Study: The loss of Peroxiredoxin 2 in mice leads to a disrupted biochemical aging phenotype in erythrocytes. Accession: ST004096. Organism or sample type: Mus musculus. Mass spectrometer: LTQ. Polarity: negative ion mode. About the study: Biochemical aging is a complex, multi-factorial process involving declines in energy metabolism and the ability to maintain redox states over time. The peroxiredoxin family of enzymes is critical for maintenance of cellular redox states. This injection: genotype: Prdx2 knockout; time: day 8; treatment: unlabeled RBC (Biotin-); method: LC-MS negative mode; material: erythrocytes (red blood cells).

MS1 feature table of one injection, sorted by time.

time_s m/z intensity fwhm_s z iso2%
218 232.1 1.4e3 10 - -
218 395.9 1.3e3 17 - -
218 476.5 1.1e3 3 - -
218 502.0 1.0e3 3 - -
218 373.6 9.7e2 7 - -
218 616.6 9.6e2 5 - -
218 336.8 9.3e2 6 - -
218 272.7 1.6e3 4 - -
218 356.1 1.3e3 5 - -
218 554.3 9.3e2 3 - -
219 221.1 5.7e3 2 - -
219 222.1 1.8e3 3 - -
219 192.1 1.5e3 8 - -
219 265.1 1.4e3 6 - -
219 506.1 1.3e3 6 - -
219 224.1 2.0e3 3 - -
219 462.0 1.2e3 6 - -
219 274.2 1.1e3 4 - -
219 530.7 1.0e3 5 - -
219 398.1 9.7e2 2 - -
220 524.3 1.3e3 3 - -
220 293.2 1.3e3 7 - -
220 303.0 1.0e3 8 - -
220 242.3 2.3e3 12 - -
220 280.4 2.2e3 9 - -
220 328.7 2.1e3 17 - -
220 568.5 1.3e3 2 - -
220 494.3 1.1e3 5 - -
220 484.4 1.0e3 6 - -
221 396.8 1.3e3 5 - -
221 375.9 1.3e3 2 - -
221 430.9 1.2e3 4 - -
221 258.4 1.1e3 4 - -
221 268.3 1.1e3 6 - -
221 523.0 9.7e2 3 - -
221 325.3 3.3e3 2 - -
221 327.5 1.3e3 10 - -
221 374.5 1.0e3 3 - -
221 502.3 9.7e2 4 - -
221 449.5 9.6e2 4 - -
222 434.4 1.4e3 9 - -
222 395.5 1.0e3 12 - -
222 432.5 9.8e2 3 - -
222 260.2 9.6e2 6 - -
222 418.8 1.6e3 8 - -
222 267.0 1.6e3 4 - -
222 311.7 1.6e3 4 - -
222 507.0 1.3e3 2 - -
222 370.4 1.1e3 5 - -
223 370.8 1.8e3 7 - -
223 456.7 1.4e3 5 - -
223 519.5 1.0e3 1 - -
223 458.5 9.5e2 2 - -
223 128.2 1.9e3 23 - -
223 338.6 1.7e3 5 - -
223 246.6 1.6e3 5 - -
223 561.9 1.4e3 4 - -
223 252.0 1.1e3 6 - -
224 455.6 1.2e3 5 - -
224 461.6 1.2e3 4 - -
224 260.5 1.0e3 4 - -
224 344.7 1.0e3 3 - -
224 378.8 1.3e3 8 - -
224 484.9 1.2e3 7 - -
224 591.5 1.0e3 4 - -
224 328.0 1.5e3 3 - -
224 350.8 1.4e3 5 - -
224 416.8 1.3e3 4 - -
224 430.4 1.0e3 8 - -
224 300.6 9.9e2 7 - -
225 295.3 1.8e3 4 - -
225 210.1 1.5e3 7 - -
225 345.6 1.3e3 3 - -
225 326.6 2.1e3 5 - -
225 226.2 1.4e3 18 - -
225 417.4 1.4e3 5 - -
225 439.7 1.3e3 4 - -
225 402.8 1.2e3 5 - -
225 480.1 1.0e3 3 - -
225 517.5 9.9e2 4 - -
226 446.7 2.2e3 3 1 -
226 310.6 1.4e3 8 - -
226 540.2 1.1e3 4 - -
226 632.8 1.1e3 5 - -
226 468.0 9.4e2 3 - -
226 424.6 1.1e3 3 - -
226 541.3 9.5e2 5 - -
227 350.5 2.0e3 13 1 -
227 462.5 1.1e3 9 - -
227 228.2 2.8e3 7 - -
227 207.0 2.5e3 28 - -
227 327.4 1.1e3 11 - -
227 438.9 1.1e3 4 - -
228 400.9 2.3e3 4 - -
228 286.9 1.7e3 6 - -
228 324.8 1.3e3 3 - -
228 231.0 2.2e3 13 - -
228 301.1 2.0e3 4 - -
228 314.6 1.6e3 7 - -
228 362.6 1.3e3 4 - -
228 350.9 1.3e3 5 - -
228 562.6 1.1e3 3 - -
228 502.3 9.3e2 3 - -
229 111.2 2.1e3 5 - -
229 500.2 2.0e3 5 - -
229 390.3 1.6e3 4 1 -
229 518.2 1.3e3 3 - -
229 296.3 1.1e3 8 - -
229 308.6 1.1e3 7 - -
229 544.0 9.5e2 3 1 -
229 204.2 2.1e3 4 - -
229 300.5 1.2e3 5 - -
229 356.6 2.6e3 12 - -
229 160.2 2.4e3 12 - -
229 387.2 1.3e3 2 - -
229 266.2 1.2e3 2 - -
229 546.6 1.2e3 3 - -
229 425.6 1.1e3 5 - -
229 490.9 1.0e3 5 - -
229 308.3 1.0e3 4 - -
229 258.9 1.0e3 8 - -
229 498.0 1.0e3 7 1 -
229 374.6 9.9e2 2 - -
230 372.6 2.0e3 5 - -
230 237.1 1.8e3 7 - -
230 352.4 9.8e2 6 - -
230 606.1 9.7e2 3 - -
230 263.0 1.2e3 2 - -
230 436.8 1.2e3 5 - -
230 470.3 1.1e3 8 - -
230 315.2 1.1e3 6 - -
230 522.4 1.1e3 6 - -
231 363.3 1.4e3 5 - -
231 332.4 1.1e3 10 - -
231 239.1 1.9e3 6 - -
231 226.5 1.6e3 5 - -
231 332.9 1.2e3 6 - -
232 313.2 2.5e3 5 - -
232 392.7 1.8e3 10 - -
232 564.5 1.1e3 3 1 -
232 267.4 1.1e3 5 - -
232 376.2 1.0e3 2 - -
232 224.2 1.7e3 5 - -
232 415.3 1.4e3 2 - -
233 340.9 1.2e3 3 - -
233 368.6 9.3e2 2 - -
233 356.9 2.7e3 5 - -
233 311.4 2.2e3 8 - -
233 272.9 2.1e3 2 - -
233 474.8 1.5e3 3 - -
233 374.3 1.1e3 2 - -
233 538.0 9.4e2 2 - -
234 385.2 1.4e3 2 - -
234 313.4 1.3e3 8 - -
234 471.5 1.0e3 4 - -
234 398.2 1.0e3 2 - -
234 429.9 1.3e3 3 - -
234 314.2 1.2e3 4 - -
234 408.0 9.8e2 7 - -
234 477.4 9.4e2 3 - -
235 328.6 2.0e3 9 - -
235 286.7 1.9e3 8 - -
235 261.2 1.9e3 11 - -
235 252.3 1.3e3 4 - -
235 464.8 1.3e3 3 - -
235 247.1 1.1e3 6 - -
235 419.3 1.1e3 7 - -
235 415.7 1.1e3 2 - -
235 262.5 1.0e3 5 - -
235 327.1 1.6e3 12 - -
235 416.9 1.4e3 7 - -
235 386.3 1.3e3 5 - -
235 443.3 1.2e3 2 - -
235 302.6 1.2e3 5 - -
235 259.1 1.1e3 2 - -
235 396.4 1.8e3 5 - -
235 460.8 1.2e3 5 - -
235 380.0 1.1e3 2 - -
235 489.8 1.0e3 7 - -
235 495.2 1.0e3 4 - -
235 425.7 1.0e3 5 - -
236 250.3 2.4e3 5 - -
236 300.8 1.5e3 5 - -
236 392.3 1.2e3 6 - -
236 561.7 1.0e3 6 - -
236 448.8 1.0e3 4 - -
236 272.7 1.8e3 6 - -
236 432.4 1.0e3 5 - -
236 582.2 1.0e3 6 - -
236 234.3 1.0e3 4 - -
236 517.8 9.5e2 3 - -
237 476.4 1.6e3 4 - -
237 406.1 1.4e3 4 - -
237 258.6 1.1e3 6 - -
237 314.7 9.9e2 3 - -
237 479.0 9.3e2 7 - -
237 414.4 1.6e3 3 - -
237 210.1 1.2e3 11 - -
237 388.6 1.1e3 2 - -
237 394.8 1.0e3 8 - -
237 342.8 9.4e2 10 - -
238 202.2 3.1e3 4 - -
238 338.5 1.7e3 5 - -
238 540.4 1.5e3 1 - -
238 502.4 1.3e3 7 - -
238 339.3 9.4e2 5 - -
238 365.3 9.3e2 5 - -
238 303.5 1.9e3 5 - -
238 370.4 1.3e3 4 - -
238 409.8 1.2e3 11 - -
238 364.6 1.2e3 4 - -
238 376.8 9.9e2 2 - -
239 242.3 1.2e4 2 - -
239 298.3 1.9e3 4 - -
239 326.1 1.8e3 8 - -
239 246.7 1.5e3 4 - -
239 304.1 1.3e3 4 - -
239 433.8 1.1e3 4 - -
239 260.6 1.5e3 4 - -
239 326.4 1.2e3 5 - -
239 458.7 1.0e3 7 - -
240 478.0 2.4e3 7 - -
240 341.1 1.9e3 4 - -
240 344.7 1.8e3 5 - -
240 335.6 1.2e3 8 - -
240 373.5 1.2e3 4 - -
240 273.1 1.1e3 4 - -
240 502.9 9.8e2 6 - -
240 466.1 1.3e3 4 - -
240 237.1 1.3e3 6 - -
240 458.1 1.2e3 3 - -
240 527.9 1.1e3 4 - -
240 442.7 9.5e2 6 - -
240 531.8 9.4e2 4 - -
240 267.0 1.8e3 14 - -
240 456.4 1.2e3 8 - -
240 432.8 1.2e3 4 - -
240 406.9 1.0e3 7 - -
240 560.4 1.0e3 3 - -
240 590.5 9.5e2 5 - -
241 350.8 1.5e3 4 - -
241 259.1 2.5e3 3 - -
241 374.4 1.1e3 1 - -
242 504.5 1.1e3 2 - -
242 313.1 9.3e3 2 - -
242 314.2 4.5e3 2 - -
242 242.7 3.0e3 3 - -
242 223.1 1.9e3 7 - -
242 350.2 1.6e3 4 - -
242 546.5 1.5e3 3 1 -
242 484.5 1.5e3 19 - -
242 518.3 1.4e3 8 - -
242 429.2 1.3e3 3 - -
242 216.3 1.2e3 2 - -
243 220.0 5.7e3 1 - -
243 639.7 2.6e3 4 - -
243 295.3 2.2e3 7 - -
243 439.6 1.7e3 3 - -
243 238.4 1.5e3 2 - -
243 339.3 1.3e3 3 - -
243 434.9 1.3e3 4 - -
243 294.3 1.2e3 3 - -
243 619.4 1.2e3 3 - -
243 816.3 1.2e3 3 - -
243 412.4 1.2e3 3 - -
243 420.3 1.1e3 6 - -
243 307.2 1.1e3 7 - -
243 253.2 7.8e3 3 - -
243 440.6 5.0e3 5 - -
243 413.7 3.1e3 3 - -
243 257.2 2.9e3 3 - -
243 194.2 2.8e3 5 - -
243 400.2 2.7e3 3 - -
243 428.3 2.6e3 3 - -
243 328.7 2.6e3 13 - -
243 329.4 2.0e3 3 - -
243 574.0 1.9e3 3 - -
243 626.3 1.9e3 5 - -
243 306.1 1.8e3 3 - -
243 348.3 1.6e3 4 - -
243 352.9 1.6e3 3 - -
243 372.0 1.6e3 3 - -
243 468.9 1.5e3 4 - -
243 478.6 1.5e3 3 - -
243 867.2 1.5e3 2 - -
243 287.0 1.4e3 2 - -
243 362.8 1.4e3 7 - -
243 393.9 1.3e3 3 - -
243 366.2 1.3e3 3 - -
243 565.6 1.3e3 3 - -
243 322.2 1.2e3 4 - -
243 307.7 1.1e3 3 - -
243 576.2 1.1e3 3 - -
243 389.6 1.1e3 3 - -
243 802.8 1.0e3 2 - -
243 321.4 1.0e3 5 - -
243 360.9 9.5e2 6 - -
244 219.1 1.2e4 3 - -
244 315.9 6.0e3 2 - -
244 334.9 4.6e3 3 - -
244 246.2 3.8e3 3 - -
244 252.3 3.2e3 3 - -
244 244.1 2.0e3 7 - -
244 505.2 1.9e3 2 - -
244 413.3 1.8e3 3 - -
244 332.6 1.7e3 5 - -
244 399.0 1.6e3 6 - -
244 492.5 1.6e3 3 - -
244 322.9 1.6e3 3 - -
244 554.3 1.5e3 3 - -
244 288.8 1.5e3 4 - -
244 324.0 1.3e3 3 - -
244 512.6 1.1e3 3 - -
244 691.4 1.1e3 3 - -
244 425.7 1.0e3 3 - -
244 539.8 1.0e3 6 - -
244 316.4 9.7e3 3 - -
244 315.0 8.8e3 2 - -
244 587.8 8.3e3 3 - -
244 205.2 6.3e3 2 - -
244 203.2 5.6e3 3 - -
244 178.1 5.5e3 3 - -
244 250.2 3.9e3 3 - -
244 217.3 3.1e3 3 - -
244 206.2 2.7e3 4 - -
244 364.2 2.7e3 26 - -
244 272.4 2.6e3 4 - -
244 607.9 2.1e3 3 - -
244 633.8 1.9e3 3 - -
244 541.4 1.6e3 2 - -
244 351.5 1.5e3 3 - -
244 844.9 1.5e3 4 - -
244 494.8 1.4e3 8 - -
244 291.0 1.3e3 7 - -
244 372.3 1.3e3 4 - -
244 525.6 1.3e3 2 - -
244 446.5 1.1e3 4 - -
244 386.7 1.1e3 4 - -
244 234.1 1.1e3 5 - -
244 582.9 1.0e3 2 - -
244 489.0 9.6e2 5 - -
244 470.4 9.5e2 7 - -
244 155.3 6.3e3 3 - -
244 195.0 3.9e3 21 - -
244 280.6 3.6e3 2 - -
244 334.0 3.3e3 3 - -
244 392.6 2.3e3 3 - -
244 299.2 1.9e3 9 - -
244 374.6 1.6e3 3 - -
244 471.1 1.6e3 3 - -
244 310.7 1.4e3 9 - -
244 679.5 1.3e3 3 - -
244 433.7 1.1e3 4 - -
244 714.8 1.1e3 3 1 -
244 487.0 1.0e3 4 - -
244 657.2 9.9e2 5 - -
244 415.9 9.7e2 5 - -
244 410.6 9.5e2 3 - -
245 418.3 3.7e3 3 - -
245 218.3 2.8e3 5 - -
245 467.7 1.8e3 3 - -
245 482.9 1.6e3 3 - -
245 265.3 1.5e3 4 - -
245 427.2 1.3e3 1 - -
245 517.7 1.2e3 3 - -
245 557.7 1.2e3 6 - -
245 402.6 1.2e3 3 - -
245 545.2 9.9e2 2 - -
245 357.8 9.8e2 14 - -
245 417.3 1.8e3 5 - -
245 378.8 1.6e3 16 - -
245 376.7 1.1e3 2 - -
246 268.3 2.3e3 3 - -
246 315.4 1.9e3 2 - -
246 298.4 1.2e3 10 - -
246 386.2 1.0e3 3 - -
246 518.8 9.6e2 6 - -
246 605.2 2.4e3 4 1 -
246 441.0 1.3e3 4 - -
246 722.6 1.2e3 3 - -
246 356.1 1.1e3 5 - -
246 430.6 1.0e3 3 - -
246 647.4 1.0e3 6 - -
246 442.4 9.9e2 6 - -
246 262.1 9.9e2 6 - -
246 586.3 9.3e2 5 - -
246 686.3 3.0e3 2 1 -
247 587.8 7.4e3 2 1 16
247 293.3 3.2e3 2 - -
247 769.2 1.1e3 2 - -
247 604.1 9.3e3 4 - -
247 362.6 1.3e3 10 - -
247 248.3 1.2e3 3 - -
247 398.6 1.0e3 6 - -
247 669.6 9.7e2 3 - -
248 280.6 3.3e3 4 - -
248 637.5 1.2e3 3 - -
248 648.4 1.1e3 5 1 -
248 342.4 2.2e3 2 - -
248 345.7 1.6e3 4 - -
